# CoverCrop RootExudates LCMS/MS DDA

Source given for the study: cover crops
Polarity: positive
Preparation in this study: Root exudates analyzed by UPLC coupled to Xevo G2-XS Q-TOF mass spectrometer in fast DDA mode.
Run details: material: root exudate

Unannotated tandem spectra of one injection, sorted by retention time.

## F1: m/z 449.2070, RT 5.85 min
106.0614 50%
131.0646 37%
160.0476 42%
223.1197 100%
223.1552 41%
341.1581 62%
387.2521 58%
432.1884 42%
432.3139 41%
449.2023 42%

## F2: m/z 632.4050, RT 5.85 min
229.1140 97%
341.2388 79%
344.2361 97%
386.2238 89%
425.3633 92%
486.5030 97%
501.3264 79%
515.3787 100%
551.2374 97%
583.1964 84%

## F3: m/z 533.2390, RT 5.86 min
163.1129 32%
224.0572 17%
261.1771 18%
358.1751 18%
368.1885 18%
396.2425 21%
400.3114 30%
405.6911 18%
415.0424 20%
533.2432 100%

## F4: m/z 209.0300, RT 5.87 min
84.9588 22%
89.0193 7%
109.1068 8%
141.0717 16%
151.0545 11%
152.0623 100%
152.0710 19%
153.0704 37%
153.0765 13%
195.1077 16%

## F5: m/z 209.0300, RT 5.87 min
77.0386 18%
84.9624 36%
105.0332 12%
129.0802 11%
152.0627 100%
152.0700 32%
153.0693 23%
166.0866 18%
195.0992 25%
195.1101 18%

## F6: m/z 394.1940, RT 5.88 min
104.1158 84%
120.0792 58%
152.1110 54%
207.0971 65%
250.1126 55%
261.1661 83%
277.1978 74%
288.8852 57%
323.1731 100%
394.1908 59%

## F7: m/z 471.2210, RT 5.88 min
100.1167 74%
112.1075 83%
182.1263 100%
238.0908 81%
301.1483 87%
357.1432 76%
411.1817 96%
416.7465 81%
427.1935 72%
428.2672 69%

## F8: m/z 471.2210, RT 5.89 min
121.1035 26%
228.1239 26%
239.0967 35%
324.1035 26%
325.1999 38%
333.2548 32%
345.1344 26%
387.2672 58%
453.2605 28%
471.2170 100%

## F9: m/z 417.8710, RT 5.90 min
72.0846 64%
94.0499 69%
95.0862 54%
215.1509 73%
276.1328 35%
292.1566 48%
319.1970 46%
354.1609 38%
377.1834 100%
400.2891 47%

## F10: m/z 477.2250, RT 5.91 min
159.0830 43%
210.1445 21%
223.0809 24%
228.1865 25%
272.1302 31%
299.1642 23%
378.1325 35%
401.2922 21%
439.2309 41%
477.2317 100%

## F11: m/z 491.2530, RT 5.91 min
100.1109 75%
164.1492 68%
167.0871 80%
386.1843 98%
432.6541 72%
435.9973 55%
438.2672 72%
460.2859 86%
469.2568 100%
482.2252 92%

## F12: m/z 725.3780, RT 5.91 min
133.0543 20%
339.2769 20%
349.2311 23%
586.1676 22%
655.8060 22%
669.3112 27%
686.3693 34%
700.6562 27%
716.2364 42%
725.3724 100%

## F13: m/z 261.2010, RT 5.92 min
97.0720 25%
97.0773 100%
107.0543 26%
115.0479 35%
122.0478 53%
142.0872 25%
147.0567 34%
158.0693 33%
179.1541 90%
180.1652 47%

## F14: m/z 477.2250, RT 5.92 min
112.1116 100%
136.0607 51%
138.0872 86%
145.0836 54%
171.0763 91%
244.1212 70%
352.2690 60%
432.2454 51%
439.2540 71%
442.1983 68%

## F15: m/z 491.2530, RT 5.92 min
85.0345 94%
114.0959 58%
227.1471 88%
254.1847 59%
291.1404 91%
293.3068 75%
392.2262 69%
410.2113 77%
449.3019 100%
457.7295 64%

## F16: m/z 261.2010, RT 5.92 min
93.9911 17%
97.0743 50%
97.0798 100%
107.0878 27%
117.0467 20%
131.0840 20%
135.0771 17%
156.0830 25%
179.1540 71%
180.0848 20%

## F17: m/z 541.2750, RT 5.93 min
215.1268 51%
251.1002 55%
327.1173 78%
372.2054 62%
379.2434 95%
379.2704 67%
387.2123 55%
465.1790 100%
470.1906 70%
499.3207 73%

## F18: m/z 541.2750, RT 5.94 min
249.0385 57%
259.1805 60%
323.6700 56%
361.2549 75%
408.3860 81%
468.3251 87%
489.2505 100%
491.1914 62%
524.1474 54%
524.3296 69%

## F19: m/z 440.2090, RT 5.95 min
111.0497 84%
115.0930 77%
115.9649 74%
128.0860 80%
149.0265 100%
253.1661 84%
321.2281 93%
358.1927 68%
358.2104 72%
440.2041 81%

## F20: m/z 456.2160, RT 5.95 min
95.0889 59%
130.0466 67%
285.0401 64%
291.1815 61%
335.1474 84%
339.0476 100%
342.9978 68%
374.1626 57%
389.2073 59%
438.2328 71%

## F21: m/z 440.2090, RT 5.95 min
112.1104 100%
114.0955 56%
123.0845 44%
149.0211 40%
198.1510 42%
231.1295 70%
245.1811 43%
327.0985 41%
341.1139 45%
365.0977 47%

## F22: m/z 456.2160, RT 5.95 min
169.0591 56%
284.2262 91%
294.1942 55%
296.1721 55%
313.1701 62%
438.2356 100%
438.2598 74%
438.2859 56%
439.2782 61%
456.2101 70%

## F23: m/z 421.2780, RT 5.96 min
119.0852 60%
239.0960 57%
257.1517 59%
305.0973 79%
339.2237 100%
378.2726 62%
382.1604 64%
403.2227 59%
404.2756 60%
415.2778 60%

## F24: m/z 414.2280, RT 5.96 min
151.1184 23%
212.1317 21%
236.1159 41%
245.1432 23%
337.2185 26%
368.1874 24%
373.2179 31%
396.2290 27%
396.2545 100%
397.2657 39%

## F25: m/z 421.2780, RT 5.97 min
89.0639 54%
112.1199 42%
142.0513 70%
207.0665 100%
290.2301 69%
321.1365 60%
323.2843 42%
336.2568 52%
381.1750 41%
421.2724 89%

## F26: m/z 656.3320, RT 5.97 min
135.0892 96%
232.1367 82%
284.1360 100%
337.2238 80%
362.2499 76%
414.2472 86%
464.8353 56%
486.6729 76%
588.6235 78%
610.1584 78%

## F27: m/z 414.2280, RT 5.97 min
83.0895 30%
127.0603 51%
183.0850 27%
200.1277 43%
233.0899 26%
253.0684 26%
290.2056 44%
318.3085 29%
396.2549 100%
397.2525 36%

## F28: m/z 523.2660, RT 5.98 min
253.1118 52%
311.2522 64%
336.9334 70%
344.2207 56%
362.1685 90%
375.1093 57%
377.1520 56%
406.1913 54%
436.0567 84%
443.2205 100%

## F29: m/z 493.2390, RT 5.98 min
123.0840 18%
166.0844 25%
177.1316 20%
260.2113 22%
287.1135 26%
331.1947 21%
404.2512 16%
448.1708 21%
475.2288 20%
493.2436 100%

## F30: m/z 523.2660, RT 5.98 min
218.1041 100%
305.2342 70%
314.2274 71%
383.4256 71%
424.1013 79%
438.1151 66%
444.3188 68%
486.1661 71%
505.3177 87%
506.3076 96%

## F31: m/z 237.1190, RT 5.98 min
105.0737 29%
108.9669 50%
116.0629 29%
123.0454 31%
134.9449 38%
182.0968 63%
194.0906 63%
194.1120 48%
196.1111 49%
208.1140 100%

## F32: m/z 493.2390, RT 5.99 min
120.0896 100%
135.1191 76%
229.0541 68%
245.1910 69%
298.8364 69%
388.2137 69%
404.0907 76%
431.2099 86%
434.8332 73%
464.2514 76%

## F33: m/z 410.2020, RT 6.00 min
140.1427 16%
140.1546 13%
145.1090 14%
214.1480 18%
229.0499 10%
270.1525 21%
297.1556 10%
315.1609 100%
365.1509 12%
405.2196 12%

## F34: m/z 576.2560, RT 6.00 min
314.2244 100%
374.3118 94%
374.3242 62%
375.3224 21%
396.2303 19%
399.2722 18%
450.2049 29%
523.2630 17%
532.2867 17%
533.2916 17%

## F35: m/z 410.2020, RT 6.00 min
163.1116 46%
214.0915 73%
221.0856 28%
237.1657 43%
240.1061 29%
256.9525 43%
270.1467 36%
270.1591 33%
296.2340 30%
315.1662 100%

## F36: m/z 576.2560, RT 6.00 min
200.0760 22%
314.2199 100%
329.2330 27%
363.1822 21%
374.3055 38%
374.3239 99%
415.2093 26%
536.2854 28%
560.2473 44%
576.2566 93%

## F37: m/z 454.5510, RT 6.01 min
89.0630 80%
102.0583 69%
114.0898 61%
158.0968 66%
295.2479 61%
314.1071 87%
333.1176 72%
367.1752 100%
406.7361 67%
436.1064 98%

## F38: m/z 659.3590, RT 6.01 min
144.0771 100%
177.1225 78%
210.1143 59%
221.1427 71%
498.2231 74%
538.1070 55%
544.3500 56%
553.2259 94%
580.2773 60%
608.2591 52%

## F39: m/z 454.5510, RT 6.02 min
83.1177 54%
114.0934 51%
128.0736 44%
209.0770 59%
210.0817 64%
266.1585 100%
304.9492 48%
321.1057 44%
325.1532 44%
407.2127 49%

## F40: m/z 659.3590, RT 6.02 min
117.0974 35%
144.0775 100%
245.1346 40%
349.1938 42%
351.1959 37%
446.7074 61%
467.8115 39%
490.6798 81%
618.9911 62%
623.1541 47%

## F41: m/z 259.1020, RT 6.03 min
107.0499 45%
127.0531 33%
133.0666 36%
145.0661 100%
157.0620 53%
177.1416 67%
195.0898 36%
197.1026 35%
199.1116 31%
223.1101 46%

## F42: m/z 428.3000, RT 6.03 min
142.1243 13%
155.1074 6%
242.2138 21%
254.2206 12%
257.0830 6%
264.1687 10%
387.2146 14%
400.3356 100%
401.3370 35%
401.3598 17%

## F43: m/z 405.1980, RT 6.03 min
112.1156 47%
127.0394 63%
193.1071 100%
251.1028 61%
289.1631 56%
299.1551 45%
324.1834 55%
360.2214 67%
365.1493 45%
387.2249 65%

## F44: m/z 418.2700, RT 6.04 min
93.0731 100%
109.0322 68%
112.1111 95%
112.1238 84%
229.1347 65%
247.2301 79%
321.1333 58%
354.1555 83%
372.1770 70%
418.2669 55%

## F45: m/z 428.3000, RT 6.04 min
142.1213 13%
242.2053 9%
254.2141 10%
264.1721 22%
318.2452 10%
318.2591 21%
387.2132 38%
400.3329 100%
401.3384 24%
410.2555 12%

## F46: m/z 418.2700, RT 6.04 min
112.1110 80%
132.0375 87%
227.0845 100%
301.8655 69%
315.1754 74%
319.1194 89%
319.2050 98%
328.1919 69%
355.1824 98%
369.2685 70%

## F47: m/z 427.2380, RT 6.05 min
112.1094 39%
142.1258 33%
165.1452 68%
242.2111 48%
264.1659 48%
264.1763 66%
346.2420 38%
387.1029 27%
387.2160 69%
400.3381 100%

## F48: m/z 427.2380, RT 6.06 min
264.1708 100%
264.1826 42%
269.1438 24%
290.1659 22%
346.2477 34%
381.1755 34%
387.2123 33%
387.2291 39%
391.2480 24%
400.3357 37%

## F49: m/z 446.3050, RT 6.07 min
131.0878 28%
171.1011 28%
251.0871 30%
264.2420 67%
264.2524 100%
346.3157 36%
346.3300 36%
359.1334 28%
364.2647 49%
370.8586 41%

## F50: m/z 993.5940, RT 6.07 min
371.3157 5%
768.2857 1%
815.6689 1%
855.8936 1%
863.9134 2%
871.7837 1%
958.4654 2%
960.4684 2%
985.9050 2%
993.5823 100%

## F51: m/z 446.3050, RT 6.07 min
80.0587 51%
264.2449 67%
264.2538 96%
267.2072 48%
276.7267 51%
293.2142 71%
346.2572 50%
346.3324 100%
364.2772 86%
429.1844 64%

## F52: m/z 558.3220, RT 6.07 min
99.0825 64%
329.1209 81%
381.2344 90%
389.2094 55%
435.9600 83%
472.1663 70%
476.1870 100%
512.0463 77%
533.5338 74%
553.4253 87%

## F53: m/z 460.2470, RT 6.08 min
112.1119 48%
131.0605 55%
136.0604 65%
136.0710 54%
140.1539 55%
401.1476 64%
424.2491 100%
425.2014 70%
425.2652 55%
443.2427 54%

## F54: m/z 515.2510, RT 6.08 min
98.1025 100%
133.0915 44%
143.1049 45%
206.1107 51%
265.1277 49%
312.8192 49%
344.1483 54%
387.2007 69%
442.7992 53%
465.7528 44%

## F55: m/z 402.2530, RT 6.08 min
283.1888 20%
306.2445 77%
324.2514 100%
324.2671 21%
325.2633 30%
331.2205 18%
343.1235 18%
343.2693 20%
365.1988 21%
384.2667 42%

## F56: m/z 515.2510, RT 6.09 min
99.0491 56%
100.0503 66%
115.0915 58%
177.1129 56%
208.0937 70%
374.8349 69%
433.8313 86%
436.3034 61%
452.2124 61%
470.9086 100%

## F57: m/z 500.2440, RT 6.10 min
108.0550 62%
159.0984 56%
179.1243 46%
206.0830 84%
230.0554 44%
255.1731 74%
262.1834 54%
454.2320 51%
468.6512 56%
482.2530 100%

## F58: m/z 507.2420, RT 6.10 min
153.0950 61%
156.1080 62%
207.1025 80%
266.1146 67%
281.1818 64%
373.3940 74%
425.2392 71%
431.2222 85%
461.2219 100%
467.2737 84%

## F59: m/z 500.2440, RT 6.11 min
98.1034 33%
235.1895 36%
265.2633 42%
275.1204 33%
324.1393 39%
378.1342 34%
400.1426 29%
462.7962 39%
482.3425 52%
500.2409 100%

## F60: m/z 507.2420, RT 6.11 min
112.0769 98%
154.0516 77%
161.0613 56%
351.2056 62%
351.3131 58%
375.2044 98%
427.6733 100%
448.2570 84%
449.2196 70%
490.2628 59%

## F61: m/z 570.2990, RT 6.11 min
360.7796 6%
390.3466 100%
391.3325 7%
391.3533 28%
472.3611 78%
473.3440 8%
488.3508 7%
552.3028 12%
553.3157 5%
553.3448 5%

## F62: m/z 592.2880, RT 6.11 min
299.1622 29%
302.1530 34%
383.1916 26%
390.3401 100%
390.3557 97%
391.3524 25%
493.2022 32%
548.2955 34%
548.3150 66%
574.2771 34%

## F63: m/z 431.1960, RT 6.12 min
100.1138 100%
125.1311 14%
239.1795 28%
252.1515 29%
252.1669 15%
253.1682 35%
295.1427 17%
332.1219 16%
352.2700 17%
415.2265 15%

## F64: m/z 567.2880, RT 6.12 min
114.0992 98%
132.0459 56%
162.1240 44%
343.2003 43%
383.2238 100%
450.2349 43%
450.2865 47%
470.3439 71%
474.9308 97%
550.2165 69%

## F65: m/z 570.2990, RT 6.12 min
390.3492 100%
391.3509 19%
472.3571 43%
472.3766 7%
473.3472 9%
473.3702 8%
490.3188 5%
552.3020 5%
552.3227 8%
570.2969 5%

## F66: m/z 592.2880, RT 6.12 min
144.1022 18%
301.0727 23%
390.3428 100%
390.3601 59%
406.8430 21%
409.4592 21%
455.3228 19%
548.3173 45%
549.3343 40%
574.3238 25%

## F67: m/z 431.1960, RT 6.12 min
100.1135 100%
129.0545 17%
224.1662 33%
228.0768 20%
228.2012 19%
252.1578 34%
304.1223 18%
351.2667 62%
404.2500 26%
431.2005 16%

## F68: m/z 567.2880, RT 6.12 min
313.1821 21%
315.7261 19%
325.1614 12%
338.2564 16%
467.7427 14%
470.3527 23%
527.3027 11%
545.7784 11%
545.7950 12%
567.2815 100%

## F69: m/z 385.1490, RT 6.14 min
86.1091 12%
166.0688 13%
213.1124 13%
282.2417 13%
282.2512 45%
285.1562 19%
303.1165 16%
304.0992 100%
304.1089 42%
368.2094 13%

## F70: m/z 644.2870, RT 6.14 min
320.2154 12%
452.0731 17%
495.2550 100%
496.2547 20%
522.2732 21%
523.2779 15%
600.4238 27%
626.3763 18%
630.7523 15%
638.4562 13%

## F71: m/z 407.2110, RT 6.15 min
122.9930 7%
237.1272 9%
300.1707 14%
349.2014 25%
349.2771 7%
349.2981 9%
361.0573 8%
371.2388 8%
389.2357 100%
390.2325 8%

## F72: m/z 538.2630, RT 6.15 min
187.1125 29%
231.1407 32%
265.9662 42%
410.3254 38%
443.1751 52%
447.0596 36%
456.2992 33%
495.1728 40%
509.7676 44%
538.2582 100%

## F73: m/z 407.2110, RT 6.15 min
98.0438 22%
128.0726 43%
240.2009 31%
282.0839 21%
345.2423 24%
389.2281 100%
389.2406 70%
390.2318 39%
390.2507 25%
407.2108 27%

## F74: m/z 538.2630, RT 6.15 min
133.0907 65%
280.1998 62%
285.1575 100%
302.0950 60%
458.3744 81%
468.0925 62%
485.3108 100%
524.2064 69%
530.2327 77%
531.3999 62%

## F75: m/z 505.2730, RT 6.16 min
136.0607 69%
175.0744 58%
242.1820 52%
273.1240 60%
286.1273 100%
317.1401 68%
320.0963 52%
401.1776 55%
461.2565 55%
488.2714 58%

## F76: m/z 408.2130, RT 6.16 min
101.0073 15%
137.0841 15%
152.1087 15%
223.1039 18%
266.2463 18%
300.0693 23%
350.1990 22%
367.1814 27%
390.2378 43%
391.2241 100%

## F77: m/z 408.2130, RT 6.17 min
118.0692 35%
133.0894 42%
139.0427 37%
167.1255 61%
240.1943 43%
290.1696 50%
337.1675 53%
351.1816 44%
390.2374 100%
390.2588 61%

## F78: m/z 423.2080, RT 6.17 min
112.1091 54%
143.0764 36%
253.2017 46%
265.1637 45%
284.1720 46%
341.2509 50%
342.1660 42%
383.1937 100%
405.2030 37%
406.3215 40%

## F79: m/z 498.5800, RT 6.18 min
119.0861 50%
136.0739 43%
151.0981 68%
177.0304 47%
223.1573 42%
247.2143 100%
315.2907 54%
355.1357 58%
374.1484 64%
438.2567 55%

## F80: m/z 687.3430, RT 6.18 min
132.0435 6%
184.0728 5%
304.0920 4%
466.2902 5%
477.1214 7%
525.3075 30%
526.3051 6%
573.5748 20%
612.3098 4%
687.3518 100%

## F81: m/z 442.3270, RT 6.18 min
112.1135 100%
132.0443 15%
133.1124 14%
211.1453 17%
253.1057 13%
286.1021 14%
303.1093 13%
314.1833 18%
405.2524 14%
433.6928 12%

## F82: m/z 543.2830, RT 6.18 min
277.1998 69%
360.2157 62%
481.3058 100%
481.3324 63%
485.1146 46%
497.1309 47%
505.2146 56%
509.2821 73%
526.2816 48%
526.3891 52%

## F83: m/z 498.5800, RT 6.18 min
130.0896 100%
159.0231 67%
183.1382 71%
194.0145 76%
273.1227 71%
285.1515 67%
311.1372 81%
317.1898 74%
370.1620 90%
381.1768 62%

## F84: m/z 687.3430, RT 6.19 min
202.0939 14%
267.0583 11%
342.2737 13%
351.2211 11%
357.3352 11%
416.1347 12%
525.2918 100%
525.3121 27%
533.3339 12%
611.3719 13%

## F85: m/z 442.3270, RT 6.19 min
112.1118 100%
136.0697 7%
184.0800 11%
214.1136 7%
223.0654 10%
257.2014 9%
279.1598 9%
305.1515 13%
412.7627 9%
414.2440 9%

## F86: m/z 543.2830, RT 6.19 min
172.1234 52%
239.1783 42%
335.1414 54%
339.1593 42%
395.1641 66%
395.6548 69%
422.1709 49%
430.8413 95%
455.2198 46%
481.3168 100%

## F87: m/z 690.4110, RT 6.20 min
133.0875 48%
169.1289 13%
215.1289 100%
216.1372 11%
259.1497 26%
303.1880 12%
347.2081 22%
391.2237 14%
655.4110 28%
690.4149 26%

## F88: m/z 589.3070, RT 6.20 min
117.0909 28%
175.1320 24%
201.1572 20%
227.1340 41%
373.1225 20%
388.3365 19%
455.2727 21%
472.9110 45%
520.7019 20%
589.3020 100%

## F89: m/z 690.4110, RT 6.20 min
171.1063 23%
215.1282 100%
259.1547 28%
303.1825 27%
304.1911 24%
391.2281 24%
647.2105 54%
647.3149 30%
655.4203 35%
673.4012 29%

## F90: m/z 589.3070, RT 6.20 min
86.1020 35%
167.1092 39%
305.1941 73%
397.2538 52%
417.0883 100%
437.1358 42%
473.5519 56%
508.2166 64%
532.1558 39%
571.2659 69%

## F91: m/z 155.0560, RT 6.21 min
115.0447 11%
115.0566 34%
126.0499 23%
127.0556 100%
128.0624 57%
129.0683 22%
151.0582 20%
152.0623 62%
153.0719 65%
153.0779 26%

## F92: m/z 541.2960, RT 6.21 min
330.1674 10%
344.6569 14%
377.2491 15%
443.0786 11%
452.1943 20%
461.3608 38%
469.1343 20%
523.7300 18%
524.2890 10%
541.2967 100%

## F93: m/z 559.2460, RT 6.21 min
167.0394 12%
253.1374 14%
297.9998 16%
340.2616 13%
410.2178 100%
411.2127 22%
426.2144 18%
433.9837 17%
437.2314 38%
541.3171 23%

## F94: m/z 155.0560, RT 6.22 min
72.9412 14%
115.0510 35%
115.0561 35%
116.0570 12%
127.0558 74%
128.0644 100%
129.0751 25%
152.0695 30%
153.0632 24%
153.0704 59%

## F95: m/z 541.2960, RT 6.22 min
99.0420 9%
224.1229 11%
319.1761 16%
393.2122 11%
416.2342 13%
448.5504 14%
461.3636 26%
481.2554 11%
525.3056 9%
541.3014 100%

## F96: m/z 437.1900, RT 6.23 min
112.1139 100%
291.1680 38%
306.1260 54%
308.2249 58%
319.2241 38%
337.2412 63%
393.1776 36%
401.2047 82%
409.1304 34%
409.2199 98%

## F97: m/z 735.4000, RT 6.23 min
163.0787 55%
180.0355 40%
221.1395 52%
449.9442 44%
574.3710 54%
640.2936 76%
676.2831 40%
692.9959 39%
696.2437 100%
730.6760 57%

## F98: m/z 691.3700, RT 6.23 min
329.1357 70%
354.0349 70%
394.1649 100%
555.2878 64%
588.2797 75%
592.2667 70%
606.0175 68%
621.0422 66%
642.7505 72%
657.0897 62%

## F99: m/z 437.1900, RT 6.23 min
105.0358 25%
112.1100 100%
112.1171 48%
312.2071 27%
326.2309 38%
344.1649 45%
401.2010 27%
409.2170 38%
420.2807 26%
437.1896 32%

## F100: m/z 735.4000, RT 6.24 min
124.0830 14%
177.1082 11%
178.0977 13%
380.1603 16%
557.5361 11%
619.3264 12%
631.3592 16%
654.8231 21%
726.5229 14%
735.3895 100%

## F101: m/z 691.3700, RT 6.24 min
319.1638 7%
333.1781 15%
386.2175 8%
409.2025 10%
437.2535 8%
561.0975 10%
646.3176 8%
650.2563 13%
674.2034 9%
691.3688 100%

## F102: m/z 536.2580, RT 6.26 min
292.1679 32%
349.1850 16%
374.2477 17%
375.2386 16%
444.8404 31%
454.2043 90%
456.3091 73%
456.3283 100%
457.3260 29%
518.3029 20%

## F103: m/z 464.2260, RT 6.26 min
139.0417 30%
147.1052 19%
220.1850 17%
233.0833 16%
282.2422 100%
283.2705 15%
284.2708 14%
319.1190 18%
354.1507 15%
367.1888 20%

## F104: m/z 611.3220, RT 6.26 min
333.1956 12%
374.2251 13%
424.1921 14%
524.7288 16%
537.1948 28%
568.2512 15%
575.2955 17%
594.4717 13%
606.9329 13%
611.3300 100%

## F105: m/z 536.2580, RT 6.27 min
292.1725 26%
320.1270 15%
374.2456 100%
454.1889 50%
454.2085 61%
455.1900 12%
455.2067 15%
456.3076 39%
456.3297 77%
457.3232 39%

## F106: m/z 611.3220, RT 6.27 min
216.0962 34%
231.0767 31%
292.1902 31%
317.1064 26%
364.1696 41%
380.2859 30%
421.2030 25%
537.1868 26%
563.8542 27%
611.3161 100%

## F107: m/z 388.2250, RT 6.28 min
138.0860 73%
168.0573 97%
169.1202 100%
184.1375 73%
301.1227 95%
305.8917 85%
306.1659 76%
307.2044 68%
342.1796 76%
347.2231 73%

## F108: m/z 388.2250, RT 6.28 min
129.0902 73%
168.0605 70%
209.0822 79%
241.1185 66%
244.1754 55%
261.1620 57%
305.0428 52%
306.1142 100%
347.2088 71%
347.2269 89%

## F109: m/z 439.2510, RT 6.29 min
93.0797 15%
112.1143 21%
136.0701 12%
161.0999 15%
222.0749 14%
238.2190 33%
239.2243 12%
256.2265 100%
293.1484 13%
422.2186 21%

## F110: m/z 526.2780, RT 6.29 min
120.0807 28%
144.0786 81%
147.0412 27%
166.0888 86%
177.1092 38%
188.1129 55%
210.1206 56%
281.1238 32%
375.2192 100%
508.2713 28%

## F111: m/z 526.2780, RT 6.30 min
89.0639 19%
114.0589 23%
130.0756 21%
133.0846 27%
144.0765 34%
210.1214 33%
215.1533 21%
362.2527 20%
441.2719 21%
526.2794 100%

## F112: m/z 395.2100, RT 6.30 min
136.0900 50%
165.1416 60%
211.0551 51%
249.1530 63%
318.2077 92%
334.2159 72%
354.2338 81%
355.1929 100%
377.1874 71%
377.2426 55%

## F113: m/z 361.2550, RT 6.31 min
179.1194 35%
197.1280 28%
261.1966 5%
262.1998 3%
279.2060 100%
280.2113 6%

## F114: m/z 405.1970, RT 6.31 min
166.1553 37%
183.0705 36%
194.1566 63%
217.1335 36%
233.0769 42%
239.1269 39%
301.1802 55%
320.1745 51%
321.1690 100%
405.1981 37%

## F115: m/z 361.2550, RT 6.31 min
179.1187 42%
197.1283 30%
261.1988 7%
279.2066 100%
280.2083 11%
280.2246 2%

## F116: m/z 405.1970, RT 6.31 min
165.0934 47%
185.1051 37%
233.1169 56%
239.1255 100%
254.1166 40%
320.1515 79%
320.1663 98%
323.1942 47%
367.2015 58%
388.3364 57%

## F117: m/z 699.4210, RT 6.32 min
369.1947 100%
370.1966 11%
370.2160 2%

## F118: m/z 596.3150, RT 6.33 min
175.1152 15%
247.2124 18%
267.0598 24%
375.1877 16%
375.2133 100%
375.2295 20%
376.2285 16%
399.7097 21%
406.2175 24%
410.3353 15%
